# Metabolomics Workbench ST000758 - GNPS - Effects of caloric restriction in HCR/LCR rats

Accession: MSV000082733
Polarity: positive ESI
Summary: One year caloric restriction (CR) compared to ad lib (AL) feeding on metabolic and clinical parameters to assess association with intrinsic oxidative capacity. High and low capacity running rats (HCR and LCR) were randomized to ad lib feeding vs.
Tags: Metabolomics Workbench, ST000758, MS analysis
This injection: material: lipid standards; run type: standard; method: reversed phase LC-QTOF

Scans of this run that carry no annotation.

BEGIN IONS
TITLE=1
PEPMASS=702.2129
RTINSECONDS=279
702.2130 100
355.0689 59
371.1008 52
429.0893 39
445.1193 36
341.0172 24
281.0517 17
223.0633 11
266.9993 11
667.1754 9
297.0826 8
359.0269 5
519.1364 5
299.0591 4
315.0959 3
285.0100 3
END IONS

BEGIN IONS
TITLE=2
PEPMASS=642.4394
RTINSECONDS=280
505.3524 100
625.4103 85
642.4354 80
385.2952 67
487.3425 37
239.2364 23
105.0704 8
367.2820 4
END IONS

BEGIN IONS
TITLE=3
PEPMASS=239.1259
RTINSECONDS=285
163.0747 100
105.0344 44
239.1242 32
77.0400 12
59.0518 10
222.1550 9
59.0624 6
161.0289 5
221.1170 5
169.1005 4
100.9778 4
81.0713 4
178.9948 4
175.1489 4
223.1278 4
221.1591 4
95.0866 4
107.0881 3
180.9800 3
98.9761 3
159.0282 3
212.9425 3
END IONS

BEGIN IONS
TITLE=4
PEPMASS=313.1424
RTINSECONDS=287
149.0228 100
91.0556 84
205.0866 43
313.1439 33
295.2291 29
296.1979 11
252.8894 8
229.0123 4
278.2201 3
END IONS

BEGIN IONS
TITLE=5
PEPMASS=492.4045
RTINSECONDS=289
102.1281 100
492.4077 42
475.2964 37
363.1717 30
419.2358 14
307.1085 12
251.0457 10
END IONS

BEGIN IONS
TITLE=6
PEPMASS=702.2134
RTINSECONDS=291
702.2119 100
355.0703 59
371.1021 54
429.0886 39
445.1198 37
341.0184 25
281.0512 16
667.1757 12
223.0634 12
266.9990 9
297.0820 9
359.0303 5
299.0609 4
519.1360 3
285.0107 3
315.0927 3
207.0328 2
503.1084 2
685.1863 2
END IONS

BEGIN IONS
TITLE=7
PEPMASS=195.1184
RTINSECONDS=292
116.9689 100
195.1204 28
98.9766 26
159.0367 18
133.0864 17
88.9380 13
114.9559 11
177.0844 7
98.9908 5
134.9774 4
89.0602 3
END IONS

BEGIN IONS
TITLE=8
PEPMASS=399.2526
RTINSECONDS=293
399.2484 100
299.1596 40
199.0734 26
338.9746 24
338.9582 19
381.3186 13
255.1963 12
101.0963 9
382.3717 9
256.9615 8
382.2597 8
276.9140 7
174.9348 4
88.1127 4
198.9904 3
81.0717 3
129.0571 2
356.9861 2
57.0740 1
214.9585 1
END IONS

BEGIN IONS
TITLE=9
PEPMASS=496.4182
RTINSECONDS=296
496.4211 100
283.1736 45
479.4012 30
133.0852 22
414.2692 17
177.1137 14
479.4841 10
89.0600 9
435.9630 9
455.3044 5
436.3049 5
394.2906 5
376.2918 4
350.0429 4
436.1855 3
239.1478 2
374.9522 2
END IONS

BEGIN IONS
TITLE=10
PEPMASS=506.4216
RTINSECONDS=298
88.1134 100
506.4170 78
149.0195 14
116.1445 13
END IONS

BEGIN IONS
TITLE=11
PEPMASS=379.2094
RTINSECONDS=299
214.9544 100
232.9655 52
149.0234 40
258.9469 32
256.9623 24
274.9998 24
379.2086 22
196.9431 22
274.9758 17
154.9399 16
172.9459 13
258.9685 10
256.8744 10
250.9685 10
319.1627 9
205.9723 7
198.9616 7
276.9596 5
276.9744 4
END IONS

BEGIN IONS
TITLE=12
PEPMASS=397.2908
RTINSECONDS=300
397.2935 100
285.1680 23
149.0229 17
173.0403 17
380.2172 14
155.0310 11
150.0247 8
256.9669 7
303.1838 7
216.9489 4
274.9749 4
352.3582 3
292.9821 3
230.9718 2
338.9668 2
337.2040 2
337.0278 2
121.0326 2
216.9601 2
262.1572 2
380.3308 1
249.0693 1
END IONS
